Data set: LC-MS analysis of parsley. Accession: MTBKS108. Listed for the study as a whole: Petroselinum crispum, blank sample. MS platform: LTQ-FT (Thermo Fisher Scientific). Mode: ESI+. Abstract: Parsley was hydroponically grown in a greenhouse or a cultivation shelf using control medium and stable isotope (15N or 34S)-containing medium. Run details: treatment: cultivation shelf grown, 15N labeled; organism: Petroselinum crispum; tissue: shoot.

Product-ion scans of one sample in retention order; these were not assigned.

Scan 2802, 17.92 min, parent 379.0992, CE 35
Medium (5-20%): m/z 235.036 / 280.947
Tall (>20%): m/z 181.010 / 243.040 / 245.060 / 247.124 / 249.123 / 262.988 / 265.115 / 277.075 / 291.132 / 307.257 / 322.850 / 333.325 / 334.177 / 343.085 / 349.029 / 361.088

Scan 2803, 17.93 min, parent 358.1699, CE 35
Short (<5%): m/z 178.972 / 240.903 / 257.821
Medium (5-20%): m/z 114.960 / 208.759 / 339.798
Tall (>20%): m/z 258.876 / 294.947

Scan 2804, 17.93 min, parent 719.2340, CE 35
Medium (5-20%): m/z 436.410 / 542.193 / 585.121
Tall (>20%): m/z 295.130 / 396.402 / 478.732 / 483.379 / 510.840 / 527.240 / 553.137 / 615.161

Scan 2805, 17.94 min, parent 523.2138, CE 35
Short (<5%): m/z 315.111
Medium (5-20%): m/z 165.052
Tall (>20%): m/z 183.076

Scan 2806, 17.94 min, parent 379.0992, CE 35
Short (<5%): m/z 232.979 / 247.048 / 257.148 / 267.171 / 301.289 / 307.031
Medium (5-20%): m/z 265.007 / 274.927 / 291.041 / 293.201 / 319.182 / 334.137 / 335.202 / 337.253 / 345.127
Tall (>20%): m/z 201.029 / 219.045 / 362.995

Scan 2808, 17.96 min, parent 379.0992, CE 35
Tall (>20%): m/z 131.040 / 163.154 / 181.198 / 217.139 / 247.014 / 263.182 / 266.885 / 280.758 / 282.199 / 289.083 / 293.086 / 315.113 / 317.277 / 318.858 / 321.382 / 333.138 / 335.262 / 361.049

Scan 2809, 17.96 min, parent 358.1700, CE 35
Short (<5%): m/z 106.103 / 132.924 / 150.059 / 162.975 / 178.900 / 225.977 / 257.783 / 270.106 / 276.726 / 314.345
Medium (5-20%): m/z 115.044 / 208.818
Tall (>20%): m/z 258.750 / 295.110 / 339.908 / 340.666

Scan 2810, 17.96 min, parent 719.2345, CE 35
Tall (>20%): m/z 359.092 / 517.003 / 525.272 / 548.888 / 556.936 / 589.345 / 613.050 / 659.333

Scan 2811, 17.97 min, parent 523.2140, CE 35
Short (<5%): m/z 315.014
Medium (5-20%): m/z 165.014
Tall (>20%): m/z 183.060

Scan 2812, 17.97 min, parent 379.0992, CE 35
Short (<5%): m/z 131.067 / 224.234 / 265.102 / 285.133 / 297.285 / 317.093 / 333.385 / 335.136 / 366.311
Medium (5-20%): m/z 290.869 / 334.217 / 337.161 / 345.257 / 361.957
Tall (>20%): m/z 201.017 / 219.110 / 319.141 / 363.083

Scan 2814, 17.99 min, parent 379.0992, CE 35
Medium (5-20%): m/z 216.978 / 261.199 / 275.106 / 286.756 / 336.321
Tall (>20%): m/z 180.948 / 243.027 / 247.252 / 263.104 / 276.970 / 295.970 / 297.045 / 307.268 / 317.100 / 318.931 / 321.257 / 333.206 / 360.982

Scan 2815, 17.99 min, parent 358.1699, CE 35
Short (<5%): m/z 150.035 / 162.966 / 178.937 / 240.977
Medium (5-20%): m/z 114.992 / 208.814 / 258.179 / 294.293
Tall (>20%): m/z 258.864 / 294.943

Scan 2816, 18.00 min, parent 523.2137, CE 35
Short (<5%): m/z 181.964 / 315.036
Medium (5-20%): m/z 164.968
Tall (>20%): m/z 183.090

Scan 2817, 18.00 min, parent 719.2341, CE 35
Tall (>20%): m/z 510.769 / 528.942 / 531.289 / 587.122 / 589.124 / 613.135 / 702.431

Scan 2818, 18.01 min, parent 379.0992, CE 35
Short (<5%): m/z 263.292 / 272.861 / 283.930 / 334.027 / 339.241
Medium (5-20%): m/z 250.126 / 275.006 / 277.026 / 291.151 / 321.168 / 334.958 / 337.266 / 353.250
Tall (>20%): m/z 201.035 / 219.010 / 319.178 / 345.068 / 363.177

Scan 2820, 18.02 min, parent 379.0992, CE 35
Medium (5-20%): m/z 244.973 / 301.119
Tall (>20%): m/z 182.988 / 228.071 / 243.252 / 247.025 / 248.942 / 262.880 / 287.923 / 290.069 / 302.910 / 304.073 / 307.088 / 330.981 / 333.149 / 348.762 / 355.065 / 361.002

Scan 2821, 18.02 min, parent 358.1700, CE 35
Short (<5%): m/z 114.967 / 150.091 / 178.787 / 226.061 / 257.785
Medium (5-20%): m/z 208.865 / 294.173 / 339.781
Tall (>20%): m/z 258.781 / 294.910

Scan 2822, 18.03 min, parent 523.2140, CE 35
Short (<5%): m/z 315.161
Medium (5-20%): m/z 165.040
Tall (>20%): m/z 183.103

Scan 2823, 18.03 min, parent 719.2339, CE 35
Tall (>20%): m/z 247.246 / 366.349 / 379.129 / 395.338 / 470.525 / 598.854 / 615.051 / 681.257 / 700.645 / 701.264

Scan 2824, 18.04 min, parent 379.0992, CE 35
Short (<5%): m/z 184.801 / 233.282 / 260.862 / 273.025 / 284.148 / 292.185 / 300.275 / 372.715
Medium (5-20%): m/z 247.091 / 275.047 / 321.186 / 335.061 / 337.169
Tall (>20%): m/z 201.083 / 219.063 / 319.156 / 345.066 / 363.084

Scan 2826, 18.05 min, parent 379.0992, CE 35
Medium (5-20%): m/z 200.846 / 231.099 / 291.218 / 339.153 / 362.233
Tall (>20%): m/z 180.916 / 227.221 / 246.923 / 263.173 / 273.750 / 277.155 / 313.259 / 326.897 / 335.143 / 336.127 / 348.422 / 351.065 / 361.152

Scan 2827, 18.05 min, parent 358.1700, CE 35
Short (<5%): m/z 150.053 / 226.098 / 257.821
Medium (5-20%): m/z 114.987 / 208.801 / 339.909
Tall (>20%): m/z 258.762 / 294.938 / 340.681

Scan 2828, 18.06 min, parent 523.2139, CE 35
Medium (5-20%): m/z 165.080
Tall (>20%): m/z 183.074

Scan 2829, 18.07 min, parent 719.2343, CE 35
Medium (5-20%): m/z 497.099
Tall (>20%): m/z 235.175 / 379.181 / 395.203 / 420.684 / 451.164 / 517.456 / 527.166 / 553.228 / 628.823

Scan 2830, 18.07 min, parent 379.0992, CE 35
Short (<5%): m/z 279.080 / 288.996 / 291.976 / 335.121 / 352.278
Medium (5-20%): m/z 191.062 / 218.987 / 248.274 / 275.059 / 291.118 / 293.185 / 319.020 / 320.952 / 337.173 / 367.237
Tall (>20%): m/z 201.079 / 345.092 / 363.200

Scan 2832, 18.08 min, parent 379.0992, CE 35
Medium (5-20%): m/z 198.989 / 245.292 / 275.194 / 277.015 / 280.783 / 289.955 / 301.113 / 343.155 / 349.374 / 359.328
Tall (>20%): m/z 181.161 / 231.129 / 247.038 / 289.184 / 291.128 / 313.081 / 333.048 / 361.009

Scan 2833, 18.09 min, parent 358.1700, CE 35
Short (<5%): m/z 150.089 / 162.972 / 178.908 / 240.936 / 258.118
Medium (5-20%): m/z 114.916 / 208.950 / 339.968
Tall (>20%): m/z 258.755 / 294.869 / 340.749

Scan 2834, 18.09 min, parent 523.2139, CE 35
Short (<5%): m/z 315.049
Medium (5-20%): m/z 165.011
Tall (>20%): m/z 182.993

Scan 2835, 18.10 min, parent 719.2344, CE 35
Medium (5-20%): m/z 552.949 / 585.454 / 673.305
Tall (>20%): m/z 395.488 / 437.905 / 472.248 / 527.052 / 527.725 / 547.602 / 565.240 / 579.378 / 620.720 / 647.438

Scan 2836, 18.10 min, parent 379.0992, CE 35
Short (<5%): m/z 249.192 / 256.109 / 272.181 / 316.046 / 321.093 / 371.253
Medium (5-20%): m/z 260.859 / 291.057 / 293.089 / 306.198 / 319.114 / 334.217 / 335.245 / 337.066 / 345.119
Tall (>20%): m/z 200.991 / 219.070 / 362.943
